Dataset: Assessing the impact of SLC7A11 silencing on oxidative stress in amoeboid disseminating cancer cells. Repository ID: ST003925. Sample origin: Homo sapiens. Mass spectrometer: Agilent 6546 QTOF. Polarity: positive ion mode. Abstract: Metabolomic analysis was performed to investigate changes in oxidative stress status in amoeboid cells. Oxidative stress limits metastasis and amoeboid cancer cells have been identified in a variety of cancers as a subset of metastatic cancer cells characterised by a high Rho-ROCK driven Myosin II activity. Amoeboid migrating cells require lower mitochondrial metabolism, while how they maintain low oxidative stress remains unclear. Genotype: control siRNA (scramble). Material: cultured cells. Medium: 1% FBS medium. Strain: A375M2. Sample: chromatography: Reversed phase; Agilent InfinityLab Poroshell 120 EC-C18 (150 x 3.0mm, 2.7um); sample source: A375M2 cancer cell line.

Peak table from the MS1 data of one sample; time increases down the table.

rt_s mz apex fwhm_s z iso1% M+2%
765 1278.534 3.7e3 9 - - -
765 1280.535 3.7e3 14 - - -
765 572.854 3.6e3 25 - - -
766 1278.288 5.1e3 21 - - -
766 1278.412 4.8e3 18 - - -
766 1158.033 4.6e3 7 - - -
766 1280.547 3.8e3 6 - - -
766 1040.343 3.5e3 8 - - -
767 1135.821 6.2e3 45 3 103 -
767 1022.847 5.8e3 17 - - -
767 218.909 5.4e3 143 - - -
767 1460.335 5.2e3 30 - - -
767 1138.378 5.2e3 38 3 163 -
767 922.006 4.6e3 57 - - -
767 1024.832 4.3e3 23 - - -
767 1277.419 4.1e3 17 1 93 -
767 1158.141 3.6e3 14 - - -
767 414.838 3.6e3 6 - - -
767 1138.574 3.4e3 9 - - -
767 931.669 3.3e3 15 - - -
767 352.933 3.3e3 9 - - -
767 224.885 3.0e3 12 - - -
768 931.761 4.1e3 6 - - -
768 416.833 3.9e3 74 - - -
768 1280.418 3.3e3 11 - - -
769 1460.195 5.4e3 21 - - -
769 1159.915 4.7e3 6 - - -
769 1460.617 4.2e3 25 - - -
769 846.694 3.8e3 21 - - -
769 616.818 3.4e3 87 - - -
770 1022.341 4.9e3 13 - - -
770 1299.663 4.3e3 26 - - -
770 1155.932 3.6e3 7 - - -
770 105.953 3.3e3 16 - - -
770 1024.531 3.2e3 9 - - -
770 393.206 3.2e3 21 - - -
770 362.239 3.1e3 8 - - -
771 252.863 5.6e3 132 - - -
771 1138.262 4.4e3 27 - - -
771 280.862 3.4e3 14 - - -
771 929.943 3.4e3 6 - - -
772 654.766 5.5e3 81 - - -
772 1277.548 5.3e3 17 - - -
772 1299.912 3.9e3 12 - - -
772 824.709 3.6e3 34 - - -
772 1138.821 3.4e3 7 - - -
772 1140.595 3.3e3 11 - - -
772 830.723 3.2e3 17 - - -
772 335.099 3.1e3 7 - - -
773 929.672 6.1e3 18 - - -
773 1299.788 5.3e3 19 - - -
773 176.979 4.1e3 35 - - -
773 786.764 3.7e3 41 - - -
773 348.848 3.6e3 17 - - -
774 594.836 4.1e3 40 - - -
775 1277.935 5.2e3 34 - - -
775 1300.415 3.7e3 13 - - -
775 764.781 3.3e3 30 - - -
776 396.885 4.9e3 8 - - -
776 1324.509 2.5e3 10 - - -
777 1300.048 4.1e3 6 - - -
777 874.686 3.4e3 15 - - -
777 200.936 3.2e3 12 - - -
778 359.201 6.0e3 4 - - -
778 295.149 5.2e3 14 - - -
778 1136.278 4.9e3 6 - - -
778 802.729 4.6e3 32 - - -
778 1277.673 4.4e3 12 2 127 -
779 1277.422 3.6e3 9 - - -
779 1149.819 3.4e3 9 - - -
780 1022.650 4.3e3 65 - - -
780 1135.918 4.0e3 7 - - -
780 808.745 3.7e3 18 - - -
780 1044.623 2.8e3 10 - - -
781 410.816 4.4e3 146 - - -
781 1138.483 4.2e3 11 - - -
781 852.715 3.8e3 13 - - -
781 1300.296 3.2e3 10 - - -
781 266.926 2.8e3 12 - - -
782 1022.631 4.8e3 11 - - -
782 126.054 3.7e3 10 - - -
782 1278.280 2.8e3 6 - - -
784 403.228 5.3e3 7 - - -
784 1022.235 3.8e3 7 - - -
784 1136.488 3.6e3 22 - - -
784 1278.146 2.7e3 8 - - -
784 1000.672 2.5e3 7 - - -
785 648.751 4.8e3 113 - - -
785 1277.549 4.2e3 11 - - -
785 642.735 3.4e3 23 - - -
785 1135.586 2.8e3 9 - - -
786 158.968 5.2e3 107 - - -
786 1278.420 4.1e3 17 - - -
786 1138.712 4.0e3 10 - - -
787 1136.378 4.0e3 11 - - -
787 1280.544 3.7e3 8 - - -
787 472.790 3.7e3 75 - - -
787 594.842 3.4e3 28 - - -
787 518.793 3.3e3 9 - - -
787 335.099 3.3e3 19 - - -
787 1299.919 3.2e3 8 - - -
787 216.921 2.6e3 14 - - -
788 447.254 4.4e3 5 - - -
788 896.669 4.3e3 16 - - -
788 100.963 3.2e3 35 - - -
788 792.778 2.5e3 9 - - -
789 1278.182 4.3e3 11 - - -
789 521.326 3.7e3 22 - - -
789 868.676 3.2e3 14 - - -
789 682.762 3.0e3 8 - - -
790 566.841 6.3e3 51 - - -
790 295.150 4.3e3 20 - - -
791 390.252 3.9e3 12 - - -
791 676.746 3.6e3 18 - - -
791 200.899 3.1e3 10 - - -
791 1135.722 2.7e3 7 - - -
791 692.713 2.7e3 13 - - -
791 352.932 2.7e3 8 - - -
792 491.278 5.0e3 5 - - -
792 929.490 4.9e3 8 - - -
792 1155.587 4.6e3 22 - - -
792 1022.733 3.4e3 10 - - -
792 670.739 3.3e3 11 - - -
793 286.879 3.0e3 27 - - -
793 1282.656 2.7e3 7 - - -
795 535.306 4.8e3 5 - - -
795 353.350 4.5e3 24 - - -
795 786.764 3.7e3 40 - - -
796 484.823 3.0e3 23 - - -
796 126.054 3.0e3 13 - - -
797 824.712 3.4e3 33 - - -
797 648.758 3.1e3 5 - - -
798 1138.585 3.6e3 27 - - -
798 432.253 3.5e3 7 - - -
799 102.942 5.7e3 107 - - -
799 1278.053 4.0e3 32 - - -
799 1277.679 3.9e3 9 - - -
799 566.848 3.5e3 9 - - -
799 1136.257 3.3e3 5 - - -
799 1024.733 3.0e3 8 - - -
800 348.848 3.6e3 24 - - -
800 398.872 3.2e3 32 - - -
800 403.227 3.0e3 19 - - -
801 846.691 4.1e3 35 - - -
801 233.890 3.3e3 34 - - -
801 393.207 3.2e3 7 - - -
801 450.820 3.1e3 10 - - -
802 246.240 4.8e3 5 - - -
803 808.743 3.9e3 23 - - -
803 348.851 3.4e3 12 - - -
803 868.671 3.3e3 61 - - -
803 802.731 3.2e3 78 - - -
804 1135.703 3.4e3 18 3 116 -
804 868.677 3.3e3 8 - - -
805 396.892 5.5e3 14 - - -
805 475.324 5.1e3 10 - - -
805 852.703 3.1e3 23 - - -
805 351.175 3.1e3 14 - - -
805 199.940 2.9e3 18 - - -
805 1135.945 2.8e3 11 - - -
805 546.795 2.5e3 17 - - -
806 626.775 4.6e3 11 - - -
806 808.744 3.4e3 38 - - -
807 654.775 3.2e3 8 - - -
807 1277.804 3.0e3 7 - - -
807 1277.537 3.0e3 11 - - -
807 890.657 2.7e3 11 - - -
807 786.755 2.6e3 8 - - -
808 1022.443 3.8e3 12 - - -
808 830.736 3.1e3 16 - - -
809 1135.926 3.5e3 13 3 152 -
809 572.857 3.3e3 32 - - -
809 120.953 3.0e3 11 - - -
810 357.345 4.5e3 7 - - -
810 692.714 4.0e3 32 - - -
810 664.715 2.8e3 26 - - -
810 1022.746 2.6e3 19 - - -
810 414.839 2.6e3 7 - - -
810 846.684 2.5e3 6 - - -
811 100.963 3.6e3 19 - - -
811 352.337 3.5e3 10 - - -
811 830.725 3.5e3 80 - - -
812 198.961 3.2e3 58 - - -
812 1066.618 2.5e3 5 - - -
813 101.107 3.2e3 14 - - -
813 682.765 2.9e3 31 - - -
813 1136.048 2.8e3 7 3 123 -
814 417.243 4.0e3 4 - - -
814 890.661 2.9e3 11 - - -
814 896.678 2.9e3 9 - - -
814 660.788 2.7e3 9 - - -
815 610.810 5.4e3 9 - - -
815 1022.544 3.0e3 6 - - -
815 660.780 2.9e3 41 - - -
815 178.896 2.8e3 6 - - -
815 304.872 2.7e3 12 - - -
816 642.735 3.8e3 80 - - -
816 388.837 3.3e3 72 - - -
816 846.699 3.1e3 7 - - -
816 852.713 3.0e3 70 - - -
817 484.822 3.3e3 40 - - -
818 320.850 5.7e3 208 - - -
818 896.667 3.3e3 69 - - -
818 1135.808 3.1e3 8 - - -
818 918.653 2.8e3 9 - - -
818 215.920 2.7e3 44 - - -
819 220.943 2.8e3 27 - - -
820 224.905 4.5e3 45 - - -
820 387.232 3.4e3 14 - - -
820 518.794 3.0e3 28 - - -
820 614.777 2.6e3 27 - - -
821 808.751 3.2e3 16 - - -
822 459.253 2.9e3 7 - - -
822 355.366 2.6e3 10 - - -
822 984.707 2.6e3 13 - - -
822 302.890 2.6e3 6 - - -
823 176.979 5.2e3 101 - - -
823 764.781 4.9e3 35 - - -
823 440.864 4.5e3 11 - - -
823 566.846 3.6e3 7 - - -
823 698.730 2.8e3 51 - - -
823 546.785 2.6e3 7 - - -
824 311.267 4.7e3 6 - - -
824 503.277 4.6e3 12 - - -
824 604.791 4.3e3 14 - - -
824 220.921 3.7e3 19 - - -
824 786.762 3.3e3 71 - - -
824 181.930 3.1e3 14 - - -
824 1044.628 2.9e3 12 - - -
824 1136.264 2.8e3 7 - - -
824 1278.039 2.6e3 15 - - -
825 255.942 4.3e3 83 - - -
825 362.239 3.5e3 80 - - -
825 200.937 3.4e3 63 - - -
825 654.776 3.1e3 11 - - -
825 764.789 2.6e3 6 - - -
826 503.281 6.0e3 7 - - -
826 594.837 3.5e3 27 - - -
826 462.833 3.2e3 8 - - -
826 199.940 3.1e3 39 - - -
826 921.993 2.7e3 15 - - -
826 569.310 2.6e3 10 - - -
827 547.303 4.6e3 9 - - -
827 616.827 2.7e3 8 - - -
827 236.886 2.6e3 4 - - -
828 670.740 2.9e3 13 - - -
829 638.800 3.3e3 60 - - -
829 591.330 2.9e3 10 - - -
829 802.733 2.8e3 9 - - -
830 226.178 5.4e3 5 - - -
830 676.752 4.1e3 94 - - -
830 198.184 3.4e3 5 - - -
830 648.739 3.3e3 5 - - -
830 676.740 3.1e3 17 - - -
830 1022.649 2.8e3 38 - - -
830 698.733 2.7e3 7 - - -
831 610.808 5.1e3 5 - - -
831 263.123 3.7e3 11 - - -
831 100.963 3.0e3 30 - - -
831 940.635 2.9e3 10 - - -
832 478.806 4.8e3 116 - - -
832 437.232 3.5e3 31 - - -
832 830.734 3.3e3 20 - - -
832 846.700 2.9e3 24 - - -
832 540.775 2.5e3 8 - - -
834 1038.628 2.6e3 7 - - -
835 874.692 3.5e3 48 - - -
836 396.885 4.8e3 16 - - -
836 579.367 4.3e3 22 - - -
836 398.873 3.3e3 24 - - -
836 610.815 3.3e3 8 - - -
837 440.848 3.5e3 6 - - -
837 1000.675 3.3e3 10 - - -
837 824.699 2.7e3 11 - - -
838 348.849 4.8e3 52 3 82 -
838 824.719 3.4e3 5 - - -
839 221.188 6.1e3 21 - - -
839 912.634 2.8e3 30 - - -
840 654.764 4.6e3 122 - - -
840 654.775 3.6e3 11 - - -
840 546.794 3.6e3 23 - - -
840 236.885 3.0e3 6 - - -
840 304.872 2.7e3 20 - - -
841 626.769 5.7e3 71 - - -
841 266.926 3.1e3 83 - - -
841 456.839 2.8e3 5 - - -
841 394.840 2.7e3 9 - - -
842 1198.609 3.3e3 6 - - -
843 396.894 6.4e3 109 - - -
843 412.876 3.0e3 14 - - -
843 216.921 2.9e3 133 - - -
843 764.782 2.6e3 10 - - -
844 484.820 3.7e3 19 - - -
844 487.357 2.9e3 8 - - -
844 546.795 2.5e3 7 - - -
845 237.183 4.6e3 6 - - -
845 233.890 4.1e3 10 - - -
845 255.943 3.3e3 15 - - -
846 174.877 4.2e3 80 - - -
847 481.259 3.9e3 37 - - -
847 824.710 3.0e3 48 - - -
847 852.703 2.8e3 49 - - -
848 332.884 2.9e3 51 - - -
848 146.972 2.8e3 11 - - -
849 273.953 3.3e3 80 - - -
849 1135.934 3.2e3 10 - - -
849 229.140 2.8e3 24 - - -
849 890.654 2.8e3 49 - - -
850 247.204 4.7e3 14 - - -
850 224.905 4.4e3 98 - - -
850 808.745 3.4e3 26 - - -
850 648.757 3.4e3 18 - - -
850 670.722 3.0e3 7 - - -
850 215.920 2.8e3 22 - - -
851 660.786 3.0e3 30 - - -
852 440.852 6.7e3 8 - - -
852 394.854 5.4e3 25 - - -
852 318.277 3.6e3 11 - - -
852 594.841 3.2e3 25 - - -
852 814.766 2.7e3 11 - - -
853 255.943 4.2e3 72 - - -
853 126.054 3.6e3 56 - - -
853 353.191 2.7e3 6 - - -
853 359.202 2.6e3 13 - - -
854 235.204 5.4e3 16 - - -
854 289.139 5.3e3 10 - - -
854 202.214 3.7e3 5 - - -
854 279.154 2.9e3 9 - - -
855 626.774 3.9e3 6 - - -
855 572.853 3.3e3 61 - - -
855 874.691 3.3e3 61 - - -
855 940.639 3.0e3 8 - - -
855 288.908 2.7e3 7 - - -
856 461.268 6.1e3 18 - - -
856 158.968 3.7e3 89 - - -
856 288.919 3.1e3 17 - - -
858 604.792 3.8e3 20 - - -
858 525.284 3.7e3 58 - - -
858 654.752 3.0e3 9 - - -
859 286.879 3.9e3 52 - - -
859 101.106 3.0e3 39 - - -
859 416.836 2.6e3 8 - - -
860 443.331 3.3e3 30 - - -
860 616.820 3.1e3 60 - - -
860 786.771 2.8e3 16 - - -
860 868.668 2.8e3 44 - - -
861 121.050 3.9e3 87 - - -
861 1044.645 2.6e3 12 - - -
862 320.852 3.8e3 8 - - -
862 311.190 3.7e3 9 - - -
862 524.811 2.8e3 37 - - -
862 220.921 2.7e3 42 - - -
863 594.832 3.8e3 27 - - -
864 462.844 4.7e3 10 - - -
864 537.395 4.5e3 16 - - -
864 257.976 3.1e3 48 - - -
864 632.797 2.7e3 8 - - -
865 846.696 3.3e3 51 - - -
866 321.240 4.0e3 30 - - -
866 235.128 3.9e3 17 - - -
866 824.714 3.4e3 54 - - -
866 682.758 2.8e3 17 - - -
867 546.791 3.8e3 53 - - -
868 394.851 5.4e3 115 - - -
868 396.888 4.7e3 15 - - -
868 484.822 4.0e3 41 - - -
868 934.620 3.1e3 32 - - -
868 648.742 3.1e3 7 - - -
869 487.358 2.8e3 42 - - -
869 912.635 2.7e3 12 - - -
870 349.183 4.7e3 5 - - -
870 265.139 2.6e3 12 - - -
871 610.792 5.0e3 18 - - -
872 846.687 3.5e3 49 - - -
872 181.117 3.2e3 18 - - -
873 281.097 5.4e3 6 - - -
873 288.920 3.4e3 17 - - -
873 120.055 2.6e3 12 - - -
874 416.834 4.9e3 13 - - -
874 311.190 4.7e3 21 - - -
874 604.789 3.4e3 48 - - -
874 340.374 2.6e3 13 - - -
875 670.734 3.5e3 28 - - -
875 304.872 3.2e3 15 - - -
875 518.793 3.0e3 58 - - -
875 215.920 2.7e3 25 - - -
875 524.801 2.7e3 10 - - -
875 418.863 2.6e3 14 - - -
876 676.748 4.4e3 100 - - -
877 830.728 2.9e3 20 - - -
877 261.219 2.7e3 16 - - -
877 224.885 2.5e3 28 - - -
878 282.903 5.0e3 183 - - -
878 174.877 3.8e3 90 - - -
879 329.350 5.0e3 8 - - -
879 614.778 3.2e3 49 - - -
879 146.972 2.5e3 24 - - -
880 437.233 4.8e3 47 - - -
880 632.778 3.2e3 5 - - -
880 638.801 2.7e3 39 - - -
